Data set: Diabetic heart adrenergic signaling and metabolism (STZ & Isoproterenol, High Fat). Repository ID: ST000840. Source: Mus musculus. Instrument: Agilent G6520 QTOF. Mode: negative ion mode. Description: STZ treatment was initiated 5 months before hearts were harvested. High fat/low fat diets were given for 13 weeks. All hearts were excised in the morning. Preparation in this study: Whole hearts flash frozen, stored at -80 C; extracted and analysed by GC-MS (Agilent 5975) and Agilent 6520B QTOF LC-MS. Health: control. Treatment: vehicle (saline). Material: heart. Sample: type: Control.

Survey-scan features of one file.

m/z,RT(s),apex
317.026,839,3.2e4
301.053,839,1.5e4
354.982,839,1.0e4
128.028,842,7.7e4
129.028,842,5.8e3
146.038,843,5.8e5
102.050,843,6.7e4
331.041,843,6.4e4
183.992,843,5.0e4
315.068,843,2.7e4
368.996,843,2.5e4
353.022,843,1.8e4
390.978,843,1.5e4
406.951,843,1.3e4
375.004,843,5.9e3
168.019,844,2.4e4
257.922,846,4.6e3
241.950,846,4.6e3
236.851,854,5.6e3
220.877,856,6.1e3
428.011,863,6.7e3
138.934,863,4.8e3
540.036,864,7.8e3
239.024,903,6.6e3
289.103,921,6.7e3
445.036,923,1.8e4
168.034,938,6.9e3
182.050,940,4.6e3
306.064,945,1.4e4
140.004,975,1.5e4
425.065,1092,9.0e3
252.044,1093,9.8e3
318.064,1102,7.6e3
154.939,1106,6.1e3
232.914,1108,2.1e4
286.900,1109,7.8e3
208.925,1110,5.3e3
224.013,1113,3.0e4
124.001,1113,1.1e4
613.119,1122,5.4e3
203.047,1123,7.2e3
174.032,1126,9.9e4
130.044,1126,2.1e4
606.053,1129,1.8e4
399.084,1132,2.8e4
82.061,1132,6.3e3
147.022,1133,2.0e4
129.012,1133,7.7e3
187.088,1137,9.8e3
236.977,1139,1.2e4
135.022,1140,1.5e4
119.020,1140,8.2e3
314.952,1140,7.5e3
133.007,1141,1.5e5
114.997,1141,5.3e4
275.010,1141,3.0e4
137.020,1141,1.9e4
71.010,1141,1.3e4
274.013,1141,8.0e3
279.023,1141,6.8e3
600.090,1141,4.7e3
560.060,1151,3.7e4
582.041,1152,5.2e3
231.015,1156,6.3e3
306.976,1157,5.6e3
229.001,1158,8.7e4
96.964,1158,2.2e4
459.013,1158,1.6e4
138.972,1158,1.4e4
384.952,1158,1.2e4
270.956,1158,6.9e3
170.998,1162,1.5e4
300.036,1162,5.3e3
784.123,1165,2.9e4
265.031,1165,1.4e4
289.021,1166,8.9e3
259.011,1168,9.1e3
210.990,1168,5.6e3
210.992,1169,5.9e3
382.085,1173,6.8e4
357.075,1173,1.3e4
266.928,1174,6.1e3
322.031,1177,4.6e3
709.087,1178,7.3e3
611.123,1181,1.8e5
323.015,1181,2.4e4
305.056,1181,1.4e4
633.104,1182,2.3e4
306.062,1182,9.6e3
649.077,1182,9.0e3
288.936,1184,7.3e3
154.939,1189,6.8e3
172.949,1191,9.2e3
208.924,1191,4.9e3
232.914,1192,2.2e4
286.900,1192,7.8e3
230.986,1198,7.2e3
361.060,1202,2.8e4
368.022,1202,1.5e4
403.998,1202,6.9e3
